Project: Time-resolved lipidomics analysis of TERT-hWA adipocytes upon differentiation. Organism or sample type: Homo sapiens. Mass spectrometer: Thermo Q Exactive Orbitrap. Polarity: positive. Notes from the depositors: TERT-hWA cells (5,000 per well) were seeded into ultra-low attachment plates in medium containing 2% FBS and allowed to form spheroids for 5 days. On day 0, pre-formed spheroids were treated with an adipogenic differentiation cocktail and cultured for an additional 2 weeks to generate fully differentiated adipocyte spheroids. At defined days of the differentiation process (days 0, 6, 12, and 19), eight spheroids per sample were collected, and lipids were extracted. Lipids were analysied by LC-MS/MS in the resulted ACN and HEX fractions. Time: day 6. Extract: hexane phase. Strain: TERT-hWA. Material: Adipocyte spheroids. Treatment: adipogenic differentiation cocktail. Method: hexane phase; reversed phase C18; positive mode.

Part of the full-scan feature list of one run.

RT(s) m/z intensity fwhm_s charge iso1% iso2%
2023 305.9938 8.7e3 24 - - -
2023 324.2023 8.2e3 13 - - -
2025 279.0330 1.3e4 87 - - -
2025 385.8128 1.0e4 25 - - -
2028 704.6491 1.2e4 68 - - -
2028 283.8674 1.1e4 65 - - -
2028 455.8028 9.4e3 49 - - -
2028 418.2452 9.1e3 38 - - -
2028 298.9010 8.2e3 22 - - -
2028 491.8121 7.4e3 35 - - -
2028 384.2967 7.1e3 22 - - -
2031 282.9057 1.2e4 92 - - -
2031 692.7184 8.4e3 30 - - -
2034 540.7348 2.8e4 79 - - -
2034 458.8609 1.8e4 82 - - -
2034 416.9077 1.4e4 52 - - -
2034 292.9429 1.4e4 73 - - -
2034 342.9634 1.1e4 90 - - -
2034 624.7330 1.1e4 52 - - -
2034 310.2020 9.3e3 38 - - -
2034 504.7468 8.2e3 49 - - -
2036 660.6844 1.3e4 46 - - -
2036 636.7040 1.1e4 65 - - -
2036 556.7081 1.1e4 82 - - -
2036 622.7391 1.1e4 68 - - -
2036 726.6316 1.1e4 74 - - -
2036 329.8889 1.0e4 43 - - -
2039 496.7695 1.6e4 84 - - -
2039 634.7585 1.3e4 57 - - -
2039 271.1539 8.7e3 35 - - -
2042 414.7762 1.1e4 52 - - -
2042 265.1807 1.1e4 38 - - -
2042 347.9656 1.1e4 76 - - -
2042 282.2287 1.1e4 103 - - -
2042 526.7672 9.3e3 52 - - -
2042 315.2732 8.9e3 60 - - -
2042 334.2595 8.9e3 33 - - -
2042 399.9283 8.4e3 19 - - -
2042 306.2644 7.7e3 16 - - -
2044 296.8748 1.1e4 57 - - -
2044 341.8620 1.0e4 57 - - -
2044 702.7444 9.2e3 62 - - -
2044 282.1921 8.9e3 16 - - -
2047 324.2022 1.1e4 16 - - -
2047 276.2330 9.8e3 49 - - -
2047 354.9370 9.7e3 54 - - -
2047 402.2498 8.8e3 71 - - -
2050 428.7785 1.2e4 65 - - -
2050 368.2654 9.8e3 79 - - -
2050 328.2854 9.1e3 35 - - -
2052 594.7155 1.0e4 27 - - -
2052 453.8014 9.6e3 43 - - -
2055 433.8203 1.2e4 60 - - -
2055 360.9063 1.2e4 76 - - -
2055 600.6723 1.1e4 71 - - -
2055 446.7661 1.1e4 71 - - -
2055 356.8494 1.1e4 60 - - -
2058 508.7400 9.6e3 38 - - -
2058 338.2183 9.0e3 35 - - -
2058 254.1758 8.6e3 24 - - -
2058 380.2653 8.6e3 52 - - -
2061 265.1440 1.2e4 63 - - -
2061 356.2439 8.6e3 76 - - -
2063 274.2383 1.0e4 92 - - -
2066 385.8126 1.1e4 33 - - -
2066 476.3075 8.6e3 22 - - -
2069 301.2937 1.2e4 103 - - -
2069 376.2704 1.0e4 82 - - -
2072 414.7757 9.6e3 13 - - -
2072 504.7461 8.6e3 13 - - -
2074 526.7285 1.1e4 33 - - -
2074 313.2352 1.0e4 27 - - -
2074 328.1513 9.0e3 16 - - -
2080 486.7575 8.1e3 16 - - -
